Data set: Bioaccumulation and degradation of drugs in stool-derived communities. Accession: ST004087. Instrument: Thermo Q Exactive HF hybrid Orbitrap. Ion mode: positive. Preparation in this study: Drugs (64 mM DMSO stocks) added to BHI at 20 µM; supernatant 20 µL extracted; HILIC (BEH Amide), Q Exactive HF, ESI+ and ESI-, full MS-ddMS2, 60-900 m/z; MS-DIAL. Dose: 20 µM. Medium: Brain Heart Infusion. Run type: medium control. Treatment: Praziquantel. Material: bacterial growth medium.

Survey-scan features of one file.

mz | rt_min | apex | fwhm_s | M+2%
113.7257 | 1.74 | 2.1e6 | 2 | -
136.0482 | 1.74 | 1.3e6 | 4 | -
213.0870 | 1.74 | 1.3e6 | 3 | -
201.0871 | 1.74 | 1.1e6 | 3 | -
268.1309 | 1.74 | 8.6e5 | 5 | -
350.1559 | 1.74 | 6.4e5 | 3 | -
302.5225 | 1.74 | 4.7e5 | 3 | -
67.2772 | 1.74 | 4.3e5 | 4 | -
269.1014 | 1.75 | 4.5e6 | 5 | -
368.0289 | 1.75 | 2.7e6 | 6 | -
363.0499 | 1.75 | 2.3e6 | 5 | -
522.1033 | 1.75 | 2.1e6 | 3 | -
589.1201 | 1.75 | 1.1e6 | 4 | -
195.1607 | 1.75 | 1.1e6 | 3 | -
186.1238 | 1.75 | 1.1e6 | 3 | -
245.1285 | 1.75 | 8.6e5 | 6 | -
209.1284 | 1.75 | 6.7e5 | 3 | -
226.1688 | 1.75 | 6.1e5 | 3 | -
230.1442 | 1.76 | 3.9e6 | 3 | -
435.0824 | 1.76 | 1.9e6 | 4 | -
309.2286 | 1.76 | 5.5e5 | 3 | -
265.1909 | 1.76 | 3.6e5 | 3 | -
110.0203 | 1.76 | 3.6e6 | 19 | -
440.1089 | 1.76 | 9.1e5 | 2 | -
327.0499 | 1.76 | 8.7e5 | 3 | -
296.0327 | 1.76 | 8.6e5 | 5 | -
113.7260 | 1.77 | 1.7e6 | 2 | -
193.0644 | 1.77 | 5.0e5 | 4 | -
127.0868 | 1.77 | 1.1e6 | 4 | -
255.0176 | 1.77 | 1.0e6 | 4 | -
197.1398 | 1.77 | 7.3e5 | 2 | -
180.1019 | 1.77 | 5.5e5 | 2 | -
142.1228 | 1.78 | 1.2e6 | 12 | -
261.1446 | 1.78 | 1.0e6 | 5 | -
60.0813 | 1.78 | 9.9e5 | 2 | -
89.0424 | 1.79 | 3.8e6 | 3 | -
106.0689 | 1.79 | 3.5e6 | 2 | -
102.0917 | 1.79 | 3.1e6 | 5 | -
292.1291 | 1.79 | 9.0e5 | 3 | -
170.1289 | 1.79 | 7.1e5 | 2 | -
312.1918 | 1.80 | 2.4e6 | 4 | -
224.0117 | 1.80 | 6.2e5 | 3 | -
164.0567 | 1.80 | 6.1e5 | 3 | -
167.1179 | 1.81 | 4.7e6 | 5 | -
188.1282 | 1.81 | 4.3e6 | 6 | -
103.8096 | 1.81 | 2.0e6 | 5 | -
112.0871 | 1.81 | 1.0e6 | 4 | -
200.9959 | 1.81 | 6.1e5 | 6 | -
247.1191 | 1.81 | 7.5e5 | 4 | -
207.2068 | 1.82 | 4.5e6 | 2 | -
81.0340 | 1.82 | 2.9e6 | 4 | -
60.0814 | 1.82 | 2.3e6 | 3 | -
141.0006 | 1.82 | 9.4e5 | 14 | -
104.4055 | 1.83 | 3.2e6 | 4 | -
103.8105 | 1.83 | 2.8e6 | 3 | -
147.1128 | 1.83 | 7.7e5 | 3 | -
328.9157 | 1.83 | 7.3e5 | 5 | -
251.1756 | 1.83 | 2.3e6 | 3 | -
104.4073 | 1.83 | 1.2e6 | 5 | -
97.9691 | 1.83 | 9.2e5 | 9 | -
174.1488 | 1.83 | 3.5e5 | 2 | -
156.1020 | 1.84 | 1.1e6 | 4 | -
89.1158 | 1.84 | 6.6e5 | 7 | -
72.0813 | 1.85 | 4.5e6 | 4 | -
85.0765 | 1.85 | 4.2e6 | 2 | -
190.1075 | 1.85 | 2.2e6 | 2 | -
285.1598 | 1.85 | 1.7e6 | 2 | -
159.9693 | 1.85 | 1.3e6 | 16 | -
124.0759 | 1.85 | 7.0e5 | 2 | -
206.1023 | 1.85 | 5.3e5 | 3 | -
180.1019 | 1.85 | 1.8e6 | 3 | -
208.1809 | 1.85 | 1.2e6 | 3 | -
311.1060 | 1.85 | 9.2e5 | 2 | -
485.3085 | 1.85 | 6.5e5 | 2 | -
212.0917 | 1.85 | 5.5e5 | 3 | -
231.1060 | 1.85 | 4.6e5 | 4 | -
769.3531 | 1.85 | 4.5e5 | 3 | -
609.3606 | 1.85 | 4.1e5 | 3 | -
272.1606 | 1.85 | 4.1e5 | 6 | -
208.1445 | 1.85 | 3.4e5 | 2 | -
156.0769 | 1.86 | 4.6e6 | 3 | -
90.0554 | 1.86 | 3.4e6 | 32 | -
747.3715 | 1.86 | 2.8e6 | 4 | -
186.0761 | 1.86 | 2.3e6 | 4 | -
221.1285 | 1.86 | 6.2e5 | 5 | -
604.2680 | 1.86 | 5.0e5 | 7 | -
118.1229 | 1.86 | 4.6e5 | 12 | -
164.0820 | 1.86 | 4.0e5 | 3 | -
158.1540 | 1.86 | 4.0e5 | 3 | -
123.0919 | 1.86 | 3.9e5 | 9 | -
329.1821 | 1.86 | 3.4e5 | 2 | -
217.0642 | 1.86 | 3.3e5 | 3 | -
158.0925 | 1.87 | 1.7e6 | 3 | -
390.1760 | 1.87 | 8.4e5 | 4 | -
272.1282 | 1.87 | 8.1e5 | 2 | -
469.2663 | 1.87 | 6.2e5 | 3 | -
128.0820 | 1.87 | 5.9e5 | 2 | -
212.1031 | 1.87 | 5.8e5 | 7 | -
243.1451 | 1.87 | 5.3e5 | 4 | -
170.0925 | 1.87 | 5.2e5 | 2 | -
510.2923 | 1.87 | 5.2e5 | 3 | -
267.1704 | 1.87 | 4.7e5 | 3 | -
181.0973 | 1.87 | 4.5e5 | 5 | -
246.1448 | 1.87 | 4.5e5 | 2 | -
235.1441 | 1.87 | 4.1e5 | 4 | -
199.1078 | 1.87 | 4.0e5 | 8 | -
299.1754 | 1.87 | 3.9e5 | 2 | -
277.1286 | 1.87 | 3.4e5 | 4 | -
230.1024 | 1.87 | 4.4e6 | 4 | -
197.1285 | 1.87 | 4.2e6 | 2 | -
269.1861 | 1.87 | 4.1e6 | 6 | -
88.0761 | 1.87 | 3.8e6 | 2 | -
151.0754 | 1.87 | 2.2e6 | 3 | -
168.1020 | 1.87 | 1.9e6 | 2 | -
182.0812 | 1.87 | 1.0e6 | 5 | -
487.2765 | 1.87 | 7.5e5 | 4 | -
313.2121 | 1.87 | 6.4e5 | 3 | -
198.1125 | 1.87 | 5.9e5 | 3 | -
154.1057 | 1.87 | 5.5e5 | 4 | -
413.2399 | 1.87 | 4.8e5 | 5 | -
244.2020 | 1.87 | 3.8e5 | 3 | -
98.0715 | 1.87 | 3.8e5 | 2 | -
97.0764 | 1.87 | 3.6e5 | 8 | -
248.1128 | 1.87 | 3.5e5 | 4 | -
355.1877 | 1.87 | 3.4e5 | 2 | -
252.1708 | 1.87 | 3.4e5 | 3 | -
84.0812 | 1.88 | 3.9e6 | 6 | -
86.0605 | 1.88 | 1.2e6 | 7 | -
220.1082 | 1.88 | 7.4e5 | 2 | -
126.0551 | 1.88 | 7.2e5 | 18 | -
146.9804 | 1.88 | 5.2e5 | 9 | -
624.2468 | 1.88 | 5.0e5 | 5 | -
354.1661 | 1.88 | 4.7e5 | 5 | -
307.1443 | 1.88 | 4.2e5 | 3 | -
293.1132 | 1.89 | 1.1e6 | 2 | -
261.1235 | 1.89 | 9.3e5 | 4 | -
489.3077 | 1.89 | 7.5e5 | 5 | -
328.1867 | 1.89 | 4.5e5 | 5 | -
129.0660 | 1.89 | 3.8e5 | 6 | -
264.1133 | 1.90 | 1.1e6 | 2 | -
378.2393 | 1.90 | 9.2e5 | 5 | -
310.2126 | 1.90 | 7.1e5 | 3 | -
200.1031 | 1.90 | 4.5e5 | 4 | -
521.2243 | 1.90 | 3.4e5 | 2 | -
176.0918 | 1.90 | 1.1e6 | 7 | -
155.0815 | 1.90 | 1.1e6 | 2 | -
275.1026 | 1.90 | 1.1e6 | 3 | -
305.1497 | 1.90 | 7.4e5 | 4 | -
457.3389 | 1.90 | 7.2e5 | 3 | -
568.2982 | 1.90 | 6.9e5 | 4 | -
590.2835 | 1.90 | 5.8e5 | 3 | -
331.1979 | 1.90 | 4.6e5 | 4 | -
325.1872 | 1.90 | 4.0e5 | 3 | -
180.1132 | 1.90 | 4.0e5 | 4 | -
299.1966 | 1.90 | 3.8e5 | 3 | -
503.2532 | 1.90 | 3.7e5 | 4 | -
126.0776 | 1.90 | 3.6e5 | 2 | -
372.2247 | 1.90 | 3.6e5 | 5 | -
651.3714 | 1.90 | 3.4e5 | 3 | -
505.2297 | 1.91 | 2.0e6 | 3 | -
416.3232 | 1.91 | 1.0e6 | 3 | -
271.1439 | 1.91 | 9.2e5 | 4 | -
347.1967 | 1.91 | 8.6e5 | 3 | -
542.2827 | 1.91 | 8.4e5 | 3 | -
127.0868 | 1.91 | 8.2e5 | 2 | -
398.2401 | 1.91 | 7.4e5 | 5 | -
586.3817 | 1.91 | 6.9e5 | 3 | -
140.1071 | 1.91 | 6.8e5 | 3 | -
219.1129 | 1.91 | 6.2e5 | 6 | -
270.1894 | 1.91 | 5.8e5 | 6 | -
382.1836 | 1.91 | 4.9e5 | 3 | -
224.1283 | 1.91 | 4.8e5 | 6 | -
520.2403 | 1.91 | 4.8e5 | 3 | -
273.1599 | 1.92 | 4.7e6 | 2 | -
324.2031 | 1.92 | 1.8e6 | 3 | -
237.1598 | 1.92 | 1.6e6 | 3 | -
455.3232 | 1.92 | 9.6e5 | 4 | -
66.1159 | 1.92 | 8.8e5 | 3 | -
501.2710 | 1.92 | 8.6e5 | 2 | -
113.0712 | 1.92 | 7.8e5 | 3 | -
399.2241 | 1.92 | 7.5e5 | 5 | -
196.1446 | 1.92 | 6.2e5 | 3 | -
110.0604 | 1.92 | 5.8e5 | 3 | -
324.1290 | 1.92 | 5.2e5 | 4 | -
372.2129 | 1.92 | 4.9e5 | 4 | -
431.2655 | 1.92 | 4.5e5 | 4 | -
312.1302 | 1.92 | 4.2e5 | 3 | -
339.1667 | 1.92 | 4.1e5 | 5 | -
369.2136 | 1.92 | 3.8e5 | 4 | -
103.0546 | 1.92 | 3.8e5 | 5 | -
136.0758 | 1.92 | 3.7e5 | 6 | -
581.3661 | 1.92 | 3.6e5 | 3 | -
234.1338 | 1.92 | 3.6e5 | 5 | -
232.1544 | 1.92 | 2.5e6 | 3 | -
120.0810 | 1.92 | 2.4e6 | 5 | -
153.0408 | 1.92 | 2.3e6 | 3 | -
507.2819 | 1.92 | 2.1e6 | 3 | -
134.0714 | 1.92 | 2.0e6 | 3 | -
169.2572 | 1.92 | 1.7e6 | 2 | -
324.0642 | 1.92 | 1.2e6 | 5 | -
68.1300 | 1.92 | 1.0e6 | 2 | -
270.1450 | 1.92 | 9.9e5 | 5 | -
287.1713 | 1.92 | 9.5e5 | 4 | -
329.0433 | 1.92 | 8.3e5 | 5 | -
211.1079 | 1.92 | 6.8e5 | 5 | -
275.1392 | 1.92 | 6.6e5 | 5 | -
266.1865 | 1.92 | 6.4e5 | 3 | -
225.1598 | 1.92 | 4.6e5 | 7 | -
84.1263 | 1.92 | 4.5e5 | 2 | -
188.1394 | 1.92 | 4.4e5 | 3 | -
337.2237 | 1.92 | 4.1e5 | 3 | -
239.1503 | 1.92 | 4.1e5 | 4 | -
84.0450 | 1.92 | 3.6e5 | 13 | -
202.1804 | 1.92 | 3.3e5 | 3 | -
365.1823 | 1.93 | 4.1e6 | 3 | -
206.0847 | 1.93 | 2.1e6 | 3 | -
128.1072 | 1.93 | 1.9e6 | 4 | -
479.2616 | 1.93 | 1.2e6 | 3 | -
203.0485 | 1.93 | 9.0e5 | 4 | -
133.0722 | 1.93 | 7.8e5 | 3 | -
274.1762 | 1.93 | 6.4e5 | 4 | -
511.1492 | 1.93 | 5.5e5 | 3 | -
269.1320 | 1.93 | 5.3e5 | 3 | -
261.1446 | 1.93 | 4.8e5 | 5 | -
192.1133 | 1.93 | 3.4e5 | 3 | -
138.0915 | 1.94 | 4.1e6 | 3 | -
473.2766 | 1.94 | 3.7e6 | 3 | -
222.1715 | 1.94 | 3.4e6 | 3 | -
205.0643 | 1.94 | 1.8e6 | 3 | -
479.2119 | 1.94 | 1.2e6 | 3 | -
231.1340 | 1.94 | 9.8e5 | 9 | -
366.2025 | 1.94 | 8.0e5 | 3 | -
251.1385 | 1.94 | 5.8e5 | 3 | -
406.1973 | 1.94 | 5.1e5 | 3 | -
230.1156 | 1.94 | 5.1e5 | 4 | -
641.3297 | 1.94 | 4.7e5 | 4 | -
370.0699 | 1.94 | 4.6e5 | 5 | -
322.1874 | 1.94 | 3.8e5 | 2 | -
338.1828 | 1.94 | 3.6e5 | 2 | -
554.2135 | 1.94 | 3.4e5 | 3 | -
544.2408 | 1.94 | 2.4e6 | 3 | -
427.2191 | 1.94 | 1.8e6 | 4 | -
221.1035 | 1.94 | 1.5e6 | 3 | -
115.0869 | 1.94 | 7.8e5 | 3 | -
573.3038 | 1.94 | 5.8e5 | 2 | -
146.1290 | 1.94 | 4.9e5 | 3 | -
259.1444 | 1.94 | 4.8e5 | 6 | -
141.0659 | 1.94 | 4.7e5 | 4 | -
228.1344 | 1.94 | 4.4e5 | 4 | -
701.3879 | 1.94 | 4.1e5 | 3 | -
449.2009 | 1.94 | 3.8e5 | 3 | -
588.3760 | 1.94 | 3.3e5 | 3 | -
125.0712 | 1.95 | 4.5e6 | 5 | -
303.1705 | 1.95 | 2.3e6 | 6 | -
262.0978 | 1.95 | 2.0e6 | 2 | -
264.1345 | 1.95 | 1.6e6 | 5 | -
392.2547 | 1.95 | 1.4e6 | 3 | -
242.1864 | 1.95 | 1.3e6 | 2 | -
151.0868 | 1.95 | 1.3e6 | 2 | -
475.2928 | 1.95 | 1.2e6 | 5 | -
604.3347 | 1.95 | 1.1e6 | 3 | -
295.1291 | 1.95 | 1.0e6 | 3 | -
114.0553 | 1.95 | 7.0e5 | 7 | -
245.1286 | 1.95 | 6.7e5 | 3 | -
194.1291 | 1.95 | 6.6e5 | 3 | -
230.1865 | 1.95 | 6.2e5 | 3 | -
572.3663 | 1.95 | 6.2e5 | 3 | -
144.1020 | 1.95 | 5.7e5 | 17 | -
275.1603 | 1.95 | 5.1e5 | 7 | -
374.1829 | 1.95 | 4.8e5 | 2 | -
574.2870 | 1.95 | 4.7e5 | 2 | -
631.2515 | 1.95 | 4.3e5 | 2 | -
216.1232 | 1.95 | 4.0e5 | 3 | -
188.0707 | 1.95 | 4.0e5 | 2 | -
265.1183 | 1.95 | 3.9e5 | 6 | -
330.1816 | 1.95 | 3.7e5 | 3 | -
416.0545 | 1.95 | 3.5e5 | 2 | -
203.1028 | 1.96 | 2.8e6 | 4 | -
172.1082 | 1.96 | 2.2e6 | 3 | -
60.0643 | 1.96 | 2.0e6 | 9 | -
443.3236 | 1.96 | 6.0e5 | 3 | -
248.1395 | 1.96 | 5.3e5 | 5 | -
150.0663 | 1.96 | 5.2e5 | 2 | -
193.0974 | 1.96 | 4.9e5 | 5 | -
248.1606 | 1.96 | 4.2e5 | 4 | -
342.1816 | 1.96 | 4.0e5 | 2 | -
428.2508 | 1.96 | 3.8e5 | 2 | -
225.0848 | 1.96 | 3.7e5 | 3 | -
400.2559 | 1.96 | 3.3e5 | 2 | -
175.0868 | 1.97 | 1.9e6 | 2 | -
239.1756 | 1.97 | 1.8e6 | 2 | -
72.0813 | 1.97 | 1.6e6 | 15 | -
184.0970 | 1.97 | 7.3e5 | 2 | -
283.1290 | 1.97 | 7.1e5 | 3 | -
84.0561 | 1.97 | 6.5e5 | 2 | -
318.2177 | 1.97 | 6.2e5 | 2 | -
259.1038 | 1.97 | 5.6e5 | 2 | -
553.3791 | 1.97 | 4.4e5 | 7 | -
211.1191 | 1.97 | 1.5e6 | 2 | -
313.1548 | 1.97 | 1.4e6 | 4 | -
117.1026 | 1.97 | 9.4e5 | 3 | -
60.0580 | 1.97 | 6.7e5 | 10 | -
160.1333 | 1.97 | 6.1e5 | 6 | -
512.2875 | 1.97 | 5.0e5 | 5 | -
208.1558 | 1.97 | 4.6e5 | 3 | -
218.0926 | 1.97 | 4.4e5 | 6 | -
123.0555 | 1.97 | 4.3e5 | 16 | -
402.3078 | 1.98 | 2.3e6 | 3 | -
109.0763 | 1.98 | 1.7e6 | 2 | -
147.0553 | 1.98 | 1.0e6 | 2 | -
298.1147 | 1.98 | 9.9e5 | 4 | -
138.1027 | 1.98 | 8.7e5 | 2 | -
177.1386 | 1.98 | 6.3e5 | 3 | -
390.1765 | 1.98 | 5.2e5 | 3 | -
75.0688 | 1.98 | 4.6e5 | 2 | -
148.1081 | 1.98 | 4.1e5 | 4 | -
371.2096 | 1.98 | 3.9e5 | 4 | -
129.1025 | 1.98 | 3.7e5 | 7 | -
286.1552 | 1.98 | 3.4e5 | 2 | -
285.1347 | 1.99 | 4.6e6 | 2 | -
169.0973 | 1.99 | 4.3e6 | 2 | -
127.0728 | 1.99 | 2.7e6 | 2 | -
200.0919 | 1.99 | 2.1e6 | 3 | -
441.3074 | 1.99 | 2.1e6 | 5 | -
299.1966 | 1.99 | 1.3e6 | 3 | -
303.1342 | 1.99 | 1.2e6 | 2 | -
473.3449 | 1.99 | 1.1e6 | 2 | -
215.0486 | 1.99 | 9.0e5 | 5 | -
246.1337 | 1.99 | 5.6e5 | 7 | -
231.1450 | 1.99 | 5.3e5 | 2 | -
309.2034 | 1.99 | 5.1e5 | 2 | -
213.1598 | 1.99 | 4.9e5 | 7 | -
184.0830 | 1.99 | 3.6e5 | 2 | -
62.7869 | 1.99 | 3.0e6 | 2 | -
131.0948 | 1.99 | 2.7e6 | 3 | -
252.1474 | 1.99 | 2.6e6 | 3 | -
62.7879 | 1.99 | 2.1e6 | 2 | -
594.3980 | 1.99 | 2.0e6 | 2 | -
110.0716 | 1.99 | 9.4e5 | 2 | -
351.0753 | 1.99 | 9.2e5 | 2 | -
273.1324 | 1.99 | 6.8e5 | 2 | -
291.1162 | 1.99 | 5.7e5 | 2 | -
198.1602 | 1.99 | 4.2e5 | 4 | -
63.0378 | 1.99 | 3.8e5 | 2 | -
223.1555 | 1.99 | 3.7e5 | 2 | -
366.2369 | 1.99 | 3.7e5 | 3 | -
280.9957 | 1.99 | 3.6e5 | 7 | -
746.4201 | 2.00 | 4.7e6 | 2 | 11
370.2086 | 2.00 | 2.3e6 | 2 | -
169.0608 | 2.00 | 2.2e6 | 2 | -
186.0874 | 2.00 | 1.6e6 | 3 | -
552.3761 | 2.00 | 1.2e6 | 7 | -
100.0509 | 2.00 | 1.1e6 | 2 | -
625.3673 | 2.00 | 1.0e6 | 3 | -
221.0921 | 2.00 | 9.2e5 | 4 | -
626.3682 | 2.00 | 7.9e5 | 2 | -
81.0452 | 2.00 | 5.2e5 | 2 | -
189.1023 | 2.00 | 4.3e5 | 2 | -
760.4244 | 2.00 | 4.1e5 | 3 | -
219.1242 | 2.00 | 3.9e5 | 2 | -
137.1415 | 2.00 | 3.8e5 | 2 | -
255.1163 | 2.00 | 3.8e5 | 3 | -
555.3327 | 2.00 | 3.8e5 | 4 | -
540.3147 | 2.00 | 3.5e5 | 2 | -
264.1708 | 2.01 | 2.8e6 | 3 | -
518.2588 | 2.01 | 1.7e6 | 3 | -
196.0969 | 2.01 | 1.3e6 | 2 | -
99.0557 | 2.01 | 9.6e5 | 2 | -
534.2329 | 2.01 | 8.6e5 | 2 | -
273.1599 | 2.01 | 7.8e5 | 3 | -
252.1698 | 2.01 | 7.6e5 | 4 | -
541.3357 | 2.01 | 7.1e5 | 2 | -
241.1547 | 2.01 | 6.7e5 | 4 | -
839.5232 | 2.01 | 6.6e5 | 2 | -
871.4930 | 2.01 | 6.1e5 | 3 | -
550.1963 | 2.01 | 6.1e5 | 2 | -
313.1434 | 2.01 | 5.9e5 | 28 | -
124.0672 | 2.01 | 4.7e5 | 3 | -
271.1442 | 2.01 | 4.5e5 | 2 | -
358.1872 | 2.01 | 4.4e5 | 2 | -
282.1336 | 2.01 | 4.2e5 | 3 | -
199.1190 | 2.01 | 3.8e5 | 2 | -
643.3810 | 2.01 | 3.7e5 | 2 | -
301.1661 | 2.01 | 3.6e5 | 2 | -
740.4557 | 2.01 | 3.8e6 | 2 | 12
247.1190 | 2.01 | 1.6e6 | 2 | -
362.1936 | 2.01 | 1.6e6 | 3 | -
333.1812 | 2.01 | 1.0e6 | 3 | -
671.4130 | 2.01 | 9.2e5 | 3 | -
572.3453 | 2.01 | 6.9e5 | 3 | -
116.1073 | 2.01 | 6.1e5 | 3 | -
588.4337 | 2.01 | 6.0e5 | 2 | -
128.0708 | 2.01 | 5.8e5 | 22 | -
285.1238 | 2.01 | 5.5e5 | 2 | -
215.1026 | 2.01 | 5.0e5 | 5 | -
390.2237 | 2.01 | 4.3e5 | 5 | -
470.2616 | 2.01 | 3.8e5 | 7 | -
200.1031 | 2.02 | 3.2e6 | 2 | -
419.2151 | 2.02 | 2.9e6 | 2 | -
210.1126 | 2.02 | 1.4e6 | 4 | -
